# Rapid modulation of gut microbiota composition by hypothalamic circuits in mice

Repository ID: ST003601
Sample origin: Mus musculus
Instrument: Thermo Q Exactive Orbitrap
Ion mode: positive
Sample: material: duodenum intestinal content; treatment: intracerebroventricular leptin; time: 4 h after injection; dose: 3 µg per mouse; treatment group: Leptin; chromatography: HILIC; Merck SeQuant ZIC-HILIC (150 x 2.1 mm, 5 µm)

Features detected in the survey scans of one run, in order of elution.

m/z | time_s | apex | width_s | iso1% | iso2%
428.249 | 264 | 1.4e5 | 16 | - | -
67.025 | 264 | 1.4e5 | 13 | - | -
427.254 | 264 | 1.2e5 | 16 | - | -
432.383 | 264 | 1.1e5 | 16 | - | -
294.227 | 264 | 8.7e4 | 140 | - | -
332.297 | 264 | 8.1e4 | 16 | - | -
180.088 | 264 | 7.0e4 | 23 | - | -
195.149 | 264 | 6.1e4 | 39 | - | -
155.081 | 264 | 5.3e4 | 23 | - | -
583.344 | 264 | 5.1e4 | 13 | - | -
178.123 | 264 | 4.8e4 | 71 | - | -
145.108 | 264 | 4.0e4 | 68 | - | -
251.185 | 264 | 3.2e4 | 26 | - | -
404.142 | 267 | 9.8e5 | 13 | - | -
196.170 | 267 | 1.5e5 | 23 | - | -
230.248 | 267 | 1.4e5 | 13 | - | -
197.092 | 267 | 9.0e4 | 19 | - | -
557.328 | 267 | 6.1e4 | 45 | - | -
81.064 | 267 | 4.5e4 | 81 | - | -
137.090 | 271 | 9.0e5 | 19 | - | -
137.004 | 271 | 9.0e5 | 16 | - | -
60.045 | 271 | 4.5e5 | 29 | - | -
137.036 | 271 | 3.3e5 | 13 | - | -
361.171 | 271 | 2.7e5 | 19 | - | -
372.346 | 271 | 2.6e5 | 16 | - | -
83.081 | 271 | 2.4e5 | 52 | - | -
137.033 | 271 | 2.2e5 | 16 | - | -
137.069 | 271 | 1.1e5 | 32 | - | -
288.199 | 271 | 8.9e4 | 16 | - | -
837.547 | 271 | 6.7e4 | 16 | - | -
149.041 | 271 | 5.8e4 | 55 | - | -
282.119 | 271 | 4.3e4 | 71 | - | -
358.294 | 271 | 4.2e4 | 16 | - | -
99.055 | 271 | 4.1e4 | 49 | - | -
151.061 | 274 | 1.5e6 | 114 | - | -
178.134 | 274 | 1.4e6 | 13 | 10 | -
100.076 | 274 | 1.4e6 | 16 | - | -
274.081 | 274 | 1.3e6 | 13 | - | -
154.072 | 274 | 8.9e5 | 13 | - | -
272.160 | 274 | 8.4e5 | 19 | 11 | -
